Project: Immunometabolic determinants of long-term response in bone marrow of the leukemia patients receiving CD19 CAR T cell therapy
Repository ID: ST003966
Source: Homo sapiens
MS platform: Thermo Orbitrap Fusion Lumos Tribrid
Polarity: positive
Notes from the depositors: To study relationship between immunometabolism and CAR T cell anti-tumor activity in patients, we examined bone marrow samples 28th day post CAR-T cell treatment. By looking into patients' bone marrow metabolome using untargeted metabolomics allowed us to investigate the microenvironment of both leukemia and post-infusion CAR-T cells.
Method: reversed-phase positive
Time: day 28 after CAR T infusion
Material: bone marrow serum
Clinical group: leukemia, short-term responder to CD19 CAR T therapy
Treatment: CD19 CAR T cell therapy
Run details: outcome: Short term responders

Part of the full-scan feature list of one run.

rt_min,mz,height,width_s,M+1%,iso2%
12.84,329.158,7.0e5,20,-,-
12.84,397.220,6.9e5,24,-,-
12.85,439.231,1.3e6,28,-,-
12.85,351.178,1.2e6,14,-,-
12.85,409.220,1.2e6,14,-,-
12.85,383.205,9.3e5,32,-,-
12.85,355.173,8.1e5,25,-,-
12.86,337.163,1.3e6,34,-,-
12.86,295.152,8.7e5,14,-,-
12.87,369.189,9.6e5,24,-,-
12.87,769.557,8.0e5,12,-,-
12.87,423.199,7.3e5,29,-,-
12.87,385.184,7.1e5,21,-,-
12.87,399.199,6.9e5,27,-,-
12.88,758.222,9.8e5,13,-,-
12.88,790.537,8.3e5,8,-,-
12.88,399.237,8.1e5,24,-,-
12.88,425.252,7.7e5,26,-,-
12.88,309.169,7.3e5,29,-,-
12.88,367.210,7.1e5,42,-,-
12.88,481.278,7.0e5,25,-,-
12.90,784.577,1.5e6,9,28,-
12.90,740.522,9.0e5,9,-,-
12.90,467.262,8.6e5,21,-,-
12.90,1073.309,8.3e5,20,-,-
12.91,781.557,2.0e6,13,-,-
12.91,768.553,1.9e6,12,-,-
12.91,761.589,1.8e6,13,-,-
12.91,248.170,1.5e6,6,-,-
12.91,425.215,1.1e6,24,-,-
12.91,1074.306,1.1e6,18,83,-
12.91,482.324,8.3e5,9,-,-
12.91,810.599,8.0e5,8,-,-
12.91,766.535,7.8e5,13,-,-
12.92,808.581,2.1e6,10,47,-
12.92,497.273,1.0e6,24,-,-
12.92,702.563,8.5e5,7,-,-
12.92,453.246,7.0e5,31,-,-
12.93,202.217,4.3e6,7,-,-
12.93,804.552,2.6e6,9,49,-
12.93,213.113,9.8e5,6,-,-
12.93,546.355,9.8e5,9,-,-
12.93,830.567,9.2e5,6,-,-
12.93,437.215,8.8e5,28,-,-
12.93,365.194,8.0e5,31,-,-
12.93,262.180,8.0e5,6,-,-
12.94,130.159,3.0e6,10,-,-
12.94,226.952,2.2e6,4,-,-
12.94,308.186,1.2e6,4,-,-
12.94,756.554,1.0e6,12,50,-
12.94,518.322,1.0e6,6,-,-
12.94,158.964,9.7e5,4,-,-
12.94,703.574,9.6e5,11,56,-
12.94,118.123,9.4e5,7,-,-
12.94,802.536,9.4e5,9,-,-
12.94,238.144,8.4e5,8,-,-
12.94,327.179,6.8e5,19,-,-
12.95,138.091,4.6e6,4,-,-
12.95,250.144,3.8e6,3,-,-
12.95,180.102,3.0e6,2,-,-
12.95,145.170,2.8e6,7,-,-
12.95,234.149,2.6e6,2,-,-
12.95,524.371,2.4e6,12,-,-
12.95,490.280,2.3e6,2,-,-
12.95,220.133,1.9e6,8,-,-
12.95,701.560,1.8e6,9,-,-
12.95,222.149,1.8e6,3,-,-
12.95,186.222,1.6e6,7,-,-
12.95,173.201,1.6e6,5,-,-
12.95,828.552,1.4e6,8,51,-
12.95,128.143,1.4e6,6,-,-
12.95,764.523,1.3e6,8,-,-
12.95,274.274,1.1e6,2,-,-
12.95,266.139,1.1e6,36,-,-
12.95,230.140,1.1e6,5,-,-
12.95,152.107,9.7e5,2,-,-
12.95,204.138,9.6e5,2,-,-
12.95,178.123,8.6e5,7,-,-
12.95,777.233,7.4e5,7,-,-
12.95,100.112,7.3e5,6,-,-
12.95,248.164,7.2e5,4,-,-
12.96,224.128,2.6e6,2,-,-
12.96,165.113,2.1e6,5,-,-
12.96,272.150,1.6e6,2,-,-
12.96,208.133,8.1e5,3,-,-
12.96,278.175,7.7e5,3,-,-
12.98,226.012,3.1e6,4,-,-
12.99,117.980,5.7e6,4,-,-
12.99,187.981,5.7e6,3,-,-
12.99,132.531,5.3e6,7,-,-
12.99,564.746,4.5e6,6,-,-
12.99,440.818,4.5e6,5,-,-
12.99,126.967,4.3e6,5,-,-
12.99,439.820,4.1e6,5,-,-
12.99,482.843,3.9e6,2,-,-
12.99,443.812,3.9e6,3,-,-
12.99,411.826,3.5e6,6,-,-
12.99,181.015,3.2e6,3,-,-
12.99,371.797,3.2e6,6,-,-
12.99,182.022,3.1e6,3,-,-
